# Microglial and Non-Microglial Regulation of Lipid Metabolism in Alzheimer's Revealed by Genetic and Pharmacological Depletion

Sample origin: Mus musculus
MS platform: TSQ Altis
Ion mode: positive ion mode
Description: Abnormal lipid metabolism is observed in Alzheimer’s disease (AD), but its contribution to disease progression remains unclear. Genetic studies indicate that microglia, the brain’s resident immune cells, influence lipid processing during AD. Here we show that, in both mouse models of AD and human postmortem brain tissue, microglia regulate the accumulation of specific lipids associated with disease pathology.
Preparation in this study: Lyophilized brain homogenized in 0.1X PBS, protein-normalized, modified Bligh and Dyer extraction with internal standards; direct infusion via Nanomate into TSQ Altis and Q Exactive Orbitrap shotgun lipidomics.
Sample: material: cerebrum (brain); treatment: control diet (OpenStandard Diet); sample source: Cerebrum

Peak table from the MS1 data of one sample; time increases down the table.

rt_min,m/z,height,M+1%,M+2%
0.08,610.1,1.9e5,-,-
0.10,901.1,1.7e5,-,-
0.10,652.2,1.3e5,-,-
0.13,931.3,1.7e5,-,-
0.15,728.8,1.8e5,-,-
0.15,955.0,1.2e5,-,-
0.17,595.7,3.7e5,-,-
0.17,668.1,1.9e5,-,-
0.18,860.6,7.2e5,-,-
0.18,859.3,4.8e5,60,-
0.18,863.8,2.8e5,-,-
0.18,643.8,2.4e5,-,-
0.18,671.2,2.3e5,-,-
0.18,863.1,2.2e5,-,-
0.18,963.8,2.1e5,-,-
0.18,975.6,2.0e5,-,-
0.20,640.5,4.3e5,-,-
0.20,999.1,2.2e5,-,-
0.22,597.1,4.8e5,-,-
0.22,865.3,2.1e5,-,-
0.22,542.8,2.0e5,-,-
0.22,934.2,1.6e5,-,-
0.23,720.8,2.5e5,-,-
0.23,614.9,2.5e5,-,-
0.23,902.2,2.1e5,-,-
0.23,938.6,2.0e5,-,-
0.23,950.4,2.0e5,-,-
0.23,964.7,1.9e5,-,-
0.23,538.2,1.7e5,-,-
0.23,978.4,1.5e5,-,-
0.25,552.4,5.5e5,-,-
0.25,845.4,2.7e5,-,-
0.25,558.6,2.5e5,-,-
0.25,926.4,2.5e5,-,-
0.25,925.4,2.2e5,-,-
0.25,986.0,2.0e5,-,-
0.25,933.8,1.8e5,-,-
0.25,963.1,1.5e5,-,-
0.27,867.0,5.2e5,-,-
0.27,641.1,2.5e5,-,-
0.27,928.8,2.4e5,-,-
0.27,968.4,2.1e5,-,-
0.27,907.5,2.0e5,-,-
0.27,890.2,1.9e5,-,-
0.27,991.6,1.7e5,-,-
0.28,920.1,3.5e5,-,-
0.28,876.2,2.2e5,-,-
0.30,666.4,1.6e5,-,-
0.32,826.6,8.2e5,65,-
0.32,500.3,4.8e5,-,-
0.32,916.3,2.9e5,-,-
0.32,886.0,2.3e5,-,-
0.32,864.1,2.3e5,-,-
0.32,897.1,2.1e5,-,-
0.32,995.2,2.0e5,-,-
0.32,983.4,1.9e5,-,-
0.32,859.2,1.6e5,-,-
0.32,539.6,1.2e5,-,-
0.33,881.7,6.0e5,-,-
0.33,709.7,3.6e5,-,-
0.33,885.4,2.8e5,-,-
0.33,971.2,2.7e5,-,-
0.33,702.9,2.5e5,-,-
0.33,894.3,2.4e5,-,-
0.33,627.7,2.3e5,-,-
0.33,578.8,1.5e5,-,-
0.35,884.7,6.6e5,-,-
0.35,715.4,3.7e5,-,-
0.35,852.3,2.8e5,-,-
0.35,825.3,2.4e5,-,-
0.35,928.1,2.0e5,-,-
0.35,936.2,2.0e5,-,-
0.35,663.1,1.8e5,-,-
0.35,962.0,1.8e5,-,-
0.35,537.6,1.7e5,-,-
0.37,932.6,4.4e5,61,-
0.37,744.3,3.6e5,-,-
0.37,665.7,2.2e5,-,-
0.37,893.0,2.1e5,-,-
0.37,620.0,1.8e5,-,-
0.38,713.5,1.1e6,-,-
0.38,712.6,7.4e5,-,-
0.38,827.4,2.8e5,-,-
0.38,907.3,1.9e5,-,-
0.38,952.3,1.7e5,-,-
0.40,914.3,3.1e5,-,-
0.40,869.0,2.1e5,-,-
0.40,879.3,2.0e5,-,-
0.42,778.8,4.6e5,-,-
0.42,854.3,3.5e5,-,-
0.42,609.6,3.0e5,-,-
0.42,719.9,2.8e5,-,-
0.42,716.2,2.7e5,-,-
0.42,997.5,2.2e5,-,-
0.43,872.6,6.7e5,-,-
0.43,874.6,3.5e5,-,-
0.43,905.9,2.5e5,-,-
0.43,957.9,2.4e5,-,-
0.43,896.2,2.3e5,-,-
0.43,871.1,2.2e5,-,-
0.43,924.8,2.2e5,-,-
0.43,921.9,2.1e5,-,-
0.45,918.1,2.2e5,-,-
0.45,937.2,2.1e5,-,-
0.45,606.9,1.4e5,-,-
0.47,667.5,2.7e5,-,-
0.47,942.2,2.5e5,-,-
0.47,721.1,2.5e5,-,-
0.47,666.8,2.3e5,-,-
0.47,955.9,2.3e5,-,-
0.47,973.5,2.1e5,-,-
0.47,919.8,2.0e5,-,-
0.48,710.3,4.5e5,-,-
0.48,831.8,3.5e5,-,-
0.48,554.7,2.2e5,-,-
0.48,919.1,2.2e5,-,-
0.48,974.8,2.2e5,-,-
0.50,561.4,8.0e5,-,-
0.50,563.1,3.5e5,-,-
0.50,625.5,2.5e5,-,-
0.50,948.0,2.2e5,78,-
0.50,981.7,2.2e5,97,-
0.50,985.7,1.9e5,-,-
0.50,953.9,1.9e5,-,-
0.50,879.0,1.8e5,-,-
0.52,968.0,2.3e5,-,-
0.52,890.0,2.1e5,-,-
0.52,926.4,2.1e5,-,-
0.52,929.2,1.8e5,-,-
0.52,541.7,1.4e5,-,-
0.53,897.6,5.6e5,-,-
0.53,595.8,3.4e5,-,-
0.53,996.5,2.5e5,-,-
0.53,702.2,2.1e5,-,-
0.53,676.8,2.0e5,-,-
0.53,975.1,1.7e5,-,-
0.55,727.9,2.8e5,71,-
0.55,643.8,2.4e5,-,-
0.55,905.0,2.1e5,-,-
0.55,950.6,1.9e5,-,-
0.55,638.2,1.3e5,-,-
0.57,589.6,3.0e5,-,-
0.57,895.8,2.2e5,-,-
0.57,985.3,2.1e5,-,-
0.57,639.0,2.1e5,-,-
0.57,642.3,2.0e5,-,-
0.57,512.6,1.6e5,-,-
0.58,525.5,3.2e5,-,-
0.58,959.0,2.1e5,-,-
0.58,974.2,2.1e5,-,-
0.58,882.2,2.0e5,-,-
0.58,542.5,1.5e5,-,-
0.60,711.3,4.1e5,-,-
0.60,879.6,2.9e5,-,-
0.60,647.0,2.3e5,-,-
0.60,665.2,2.1e5,-,-
0.60,966.3,1.8e5,-,-
0.60,867.4,1.8e5,-,-
0.60,959.4,1.7e5,-,-
0.62,674.7,5.1e5,-,-
0.62,514.8,4.1e5,-,-
0.62,673.0,3.6e5,-,-
0.62,703.0,2.9e5,-,-
0.62,923.5,2.7e5,-,-
0.62,639.4,2.4e5,-,-
0.62,883.6,2.4e5,-,-
0.62,989.9,2.3e5,-,-
0.62,858.1,2.2e5,-,-
0.62,656.2,1.9e5,-,-
0.63,526.0,2.8e5,-,-
0.63,827.0,2.8e5,-,-
0.63,745.0,2.6e5,-,-
0.63,957.2,1.9e5,-,-
0.63,906.2,1.8e5,-,-
0.63,860.0,1.7e5,-,-
0.65,685.2,3.1e5,-,-
0.65,609.6,2.6e5,55,-
0.65,940.7,2.5e5,-,-
0.65,938.0,2.3e5,-,-
0.65,945.1,1.8e5,-,-
0.65,592.1,1.5e5,-,-
0.67,589.5,1.2e6,-,-
0.67,588.4,6.4e5,-,-
0.67,972.0,2.7e5,-,-
0.67,976.9,2.5e5,-,-
0.67,561.0,2.2e5,-,-
0.67,975.8,2.1e5,-,-
0.67,891.2,2.1e5,-,-
0.67,930.3,2.1e5,-,-
0.67,925.3,2.1e5,-,-
0.68,997.9,5.7e5,53,-
0.68,845.2,2.8e5,-,-
0.68,720.6,2.7e5,-,-
0.68,668.1,2.2e5,-,-
0.68,607.9,2.1e5,-,-
0.68,953.9,1.9e5,-,-
0.68,995.1,1.5e5,-,-
0.70,973.9,2.3e5,-,-
0.70,956.3,1.8e5,-,-
0.70,962.2,1.7e5,-,-
0.72,627.7,2.6e5,-,-
0.72,714.0,2.4e5,-,-
0.72,543.7,2.3e5,-,-
0.73,678.4,3.3e5,-,-
0.73,942.3,2.4e5,-,-
0.73,905.3,2.3e5,-,-
0.73,870.9,2.3e5,-,-
0.73,928.2,1.6e5,-,-
0.75,998.2,2.4e5,-,-
0.75,933.5,2.2e5,-,-
0.75,881.1,1.8e5,-,-
0.75,620.1,1.0e5,-,-
0.77,893.1,2.3e5,-,-
0.77,577.8,1.8e5,-,-
0.77,568.1,1.6e5,-,-
0.78,847.1,3.2e5,-,-
0.78,913.0,2.4e5,-,-
0.78,878.0,2.0e5,-,-
0.78,588.0,1.7e5,-,-
0.80,826.3,2.0e5,-,-
0.80,927.3,1.9e5,-,-
0.80,879.3,1.9e5,-,-
0.80,865.0,1.5e5,-,-
0.82,749.5,4.7e5,-,-
0.82,601.1,4.5e5,-,-
0.83,948.4,2.3e5,-,-
0.83,892.2,2.2e5,-,-
0.83,607.0,2.1e5,-,-
0.83,554.7,2.0e5,-,-
0.83,996.5,1.8e5,-,-
0.85,902.2,2.2e5,-,-
0.85,924.4,2.0e5,-,-
0.85,867.0,1.9e5,-,-
0.87,911.5,2.6e5,-,-
0.87,880.0,2.1e5,-,-
0.87,937.2,1.3e5,-,-
0.89,931.9,2.2e5,-,-
